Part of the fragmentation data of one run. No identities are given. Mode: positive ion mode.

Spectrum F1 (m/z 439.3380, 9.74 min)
# dominant
439.3375
# minor
313.2740, 183.0424, 401.3377, 121.1001, 155.0109, 437.3354, 215.1635, 149.1012, 252.1098, 161.1359, 181.1285, 263.2007, 314.2818, 173.0921, 437.2578, 97.1025, 117.0717, 211.1483, 277.1177, 411.2719, 80.9455

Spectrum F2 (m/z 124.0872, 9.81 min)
# dominant
124.0860
# intermediate
124.0370, 123.0875, 123.0563
# minor
123.1128

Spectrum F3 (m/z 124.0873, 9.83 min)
# dominant
124.0858
# minor
121.9653

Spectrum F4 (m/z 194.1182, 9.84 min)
# dominant
194.1190
# intermediate
135.0448
# minor
172.9725, 176.0693

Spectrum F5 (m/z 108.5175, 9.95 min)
# dominant
98.5135
# intermediate
96.0129, 97.5158, 86.5071
# minor
86.8371

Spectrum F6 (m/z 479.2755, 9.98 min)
# dominant
479.2776
# intermediate
477.3976, 353.3130, 93.0721, 119.0848, 339.2947, 283.2173, 123.1084, 155.0601, 308.2669
# minor
464.2777, 476.3782, 197.0141, 461.3100, 476.3282, 341.2975, 443.3707, 283.2525, 459.3814, 477.3011, 262.1588, 397.9889

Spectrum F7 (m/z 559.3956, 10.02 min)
# dominant
559.3961, 557.3818
# intermediate
556.3555, 247.1306, 543.3842, 557.4545, 185.1370, 189.1208, 384.7635
# minor
143.0713, 344.7791, 171.1179, 335.2215, 339.2879, 381.2839, 385.3154, 446.5238, 119.0880, 140.0711, 307.1759, 163.1115, 180.0730

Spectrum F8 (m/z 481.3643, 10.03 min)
# dominant
481.3682, 479.2754, 479.3410
# intermediate
353.3036, 443.3885, 464.2737, 180.0778, 451.3623, 297.1852, 330.2445, 359.2571, 126.0215, 349.1639, 465.3095, 289.2552, 432.3988, 125.1317, 127.0136, 232.1456, 295.2765, 443.3530, 460.3935

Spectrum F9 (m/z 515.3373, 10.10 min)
# dominant
513.3196, 515.3373
# intermediate
234.0867
# minor
480.2715, 462.2681, 235.0981, 385.2779, 513.1823, 512.3628, 501.3917, 331.2180, 263.1622, 171.1131, 390.3433, 513.2292, 195.1280, 498.2958, 512.4252, 205.1613, 338.2552, 349.2384, 512.3091

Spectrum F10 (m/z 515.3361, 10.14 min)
# dominant
515.3384, 513.3214
# intermediate
234.0871
# minor
512.2778, 191.1066, 462.2701, 372.2932, 320.2456, 235.0969, 219.1764, 356.7900, 385.2957, 255.1771, 421.8661, 495.3426, 373.4189, 374.0146, 463.2730, 512.3466, 276.2050, 265.2534, 300.3018

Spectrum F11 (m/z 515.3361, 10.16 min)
# dominant
515.3354, 513.3210
# intermediate
234.0852
# minor
513.4090, 512.3389, 109.0802, 348.2674, 235.0884, 310.8592, 178.0680, 233.0853, 178.0884, 191.1049, 302.8310, 354.2803, 388.2924, 219.0674, 236.0954, 279.2355, 299.3119, 497.2438, 498.3169

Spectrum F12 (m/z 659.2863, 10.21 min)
# dominant
659.2869
# intermediate
657.4707
# minor
656.4639, 657.5440, 657.3596, 639.4524, 655.4790, 656.3641, 656.4129, 656.5295, 339.2859, 494.3040, 108.0907, 334.1661, 643.4167, 196.2159, 349.2108, 551.3238, 655.5344, 582.2378, 627.4576, 333.1953

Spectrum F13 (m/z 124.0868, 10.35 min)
# dominant
124.0874
# intermediate
124.0376, 123.0939
# minor
124.0566, 124.0162, 123.0536, 123.9678

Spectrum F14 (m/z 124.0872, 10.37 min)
# dominant
124.0877, 124.0386
# intermediate
123.0909, 123.9649, 123.0521

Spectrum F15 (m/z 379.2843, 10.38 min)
# dominant
379.2827
# intermediate
357.1912, 377.2731, 353.1749, 339.1928
# minor
189.0051, 99.1186, 202.0903, 259.0855, 239.0470, 95.0845, 213.1437, 225.0357, 197.1249, 213.0216, 310.1177, 356.1977, 377.2350, 155.0003, 355.1943, 193.0652, 209.1314

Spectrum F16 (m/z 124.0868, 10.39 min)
# dominant
124.0868
# minor
80.0464

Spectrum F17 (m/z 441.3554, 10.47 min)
# dominant
441.3552
# minor
439.3404, 438.4988, 439.2841, 191.1921, 226.1511, 113.1284, 359.8853, 221.1249, 337.1339, 395.3454, 133.0854, 301.2181, 421.2799, 124.1193, 282.2823, 324.8503, 213.9225, 233.1904, 396.1761, 236.0735, 271.2348

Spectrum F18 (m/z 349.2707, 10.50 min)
# dominant
349.2677, 347.2574
# minor
160.0441, 101.0971, 347.1758, 207.1463, 225.1237, 264.2850, 133.0979, 162.1288, 148.0593, 306.6978, 308.1505, 111.0900, 253.1388, 265.2795, 305.8146, 264.2340, 307.1481, 344.2271, 189.1615, 292.1629

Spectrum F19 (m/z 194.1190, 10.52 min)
# dominant
194.1176
# intermediate
135.0400, 100.0410
# minor
135.1189, 148.0442, 180.0934

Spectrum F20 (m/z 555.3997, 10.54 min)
# dominant
555.4012
# intermediate
553.3905
# minor
371.0946, 299.0641, 223.0726, 373.0741, 121.1062, 249.1170, 355.0716, 109.0640, 149.1377, 285.0111, 540.3625, 383.2798, 135.1144, 313.0722, 442.3073, 553.8960, 207.0361, 258.1591, 497.2830, 419.3415

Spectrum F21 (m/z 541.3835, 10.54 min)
# dominant
541.3787, 539.3748
# intermediate
539.3176, 234.0847, 191.1094, 483.3294, 538.4188
# minor
235.0929, 524.3859, 237.2220, 538.4678, 301.2936, 359.2963, 538.2785, 233.1975, 473.3680, 538.3593, 177.0945, 234.8637, 346.2070, 468.4370, 185.1040

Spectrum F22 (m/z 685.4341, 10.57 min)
# dominant
685.4391
# intermediate
491.3406
# minor
682.4773, 619.4106, 683.4559, 421.2871, 240.1815, 683.4971, 295.2497, 683.5420, 442.7747, 138.0966, 319.2223, 184.0681, 649.4663, 249.1515, 612.3737, 555.4257, 613.3621, 682.3716, 282.2494, 681.4425

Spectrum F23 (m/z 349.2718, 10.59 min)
# dominant
349.2713
# intermediate
347.2554
# minor
184.0753, 316.1013, 203.1302, 130.0487, 207.1782, 118.0662, 347.3082, 262.0861, 124.9970, 125.1117, 151.1112, 277.2514

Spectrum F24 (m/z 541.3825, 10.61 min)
# dominant
541.3866, 539.3710
# intermediate
539.4143, 234.0896, 538.2763, 229.1590
# minor
148.0022, 318.2043, 166.1207, 285.1693, 87.0997, 282.2752, 163.1451, 239.1977, 503.4141, 262.1565, 330.1570, 233.0818, 303.1062, 538.3506, 191.0999, 203.1879

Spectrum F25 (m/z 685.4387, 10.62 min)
# dominant
685.4341
# intermediate
683.4789, 682.4683, 682.5286
# minor
513.3894, 664.4837, 316.1261, 507.1974, 665.4660, 683.5941, 189.1659, 308.2015, 265.1375, 307.2324, 534.8653, 673.0421, 165.1669, 213.1692, 491.3224, 126.0061, 683.5543, 683.6597

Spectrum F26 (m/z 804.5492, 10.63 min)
# dominant
184.0740, 804.5481
# intermediate
146.9836, 621.4860, 745.4813, 746.4789, 622.4911
# minor
599.5072, 801.4754, 185.0744, 86.0955, 623.5182, 547.3691, 493.3255, 143.1175, 785.5236, 124.9997, 203.1843, 116.0717, 748.4922, 441.1944, 571.4193

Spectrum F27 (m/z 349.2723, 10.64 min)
# dominant
349.2687
# intermediate
347.2547, 264.2633
# minor
184.0737, 347.1787, 176.0947, 134.1008, 298.0894, 305.2190, 347.0876, 250.1567, 316.1005, 95.0838, 247.0659, 347.2927

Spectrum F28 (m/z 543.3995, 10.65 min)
# dominant
541.3842, 543.4027
# intermediate
540.3709
# minor
234.0898, 540.5258, 525.3959, 300.2896, 428.3415, 541.2823, 245.1505, 440.3342, 187.1094, 283.2867, 527.4072, 284.2866, 191.1064, 262.1549, 282.2811, 540.3066, 225.1247, 205.1902, 285.1816

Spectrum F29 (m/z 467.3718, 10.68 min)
# dominant
467.3699
# intermediate
341.3082, 465.3148, 127.0198
# minor
183.0426, 339.2922, 424.3549, 444.2813, 465.2458, 465.3636, 110.0394, 365.1924, 464.2804, 437.1116, 238.1741, 251.1606, 81.0687, 141.0898, 450.2517, 121.1026, 130.9794, 201.0499

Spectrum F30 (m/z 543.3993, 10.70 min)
# dominant
543.3993, 541.3826
# intermediate
540.3615
# minor
541.2642, 283.2812, 541.5309, 540.5316, 525.3854, 153.0825, 264.1768, 317.2129, 263.1643, 320.2263, 235.0908, 273.1289, 274.0699, 529.4431, 245.1616, 184.0690, 483.2767, 249.1695, 204.1072

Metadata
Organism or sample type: Mus musculus
MS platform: maXis
Study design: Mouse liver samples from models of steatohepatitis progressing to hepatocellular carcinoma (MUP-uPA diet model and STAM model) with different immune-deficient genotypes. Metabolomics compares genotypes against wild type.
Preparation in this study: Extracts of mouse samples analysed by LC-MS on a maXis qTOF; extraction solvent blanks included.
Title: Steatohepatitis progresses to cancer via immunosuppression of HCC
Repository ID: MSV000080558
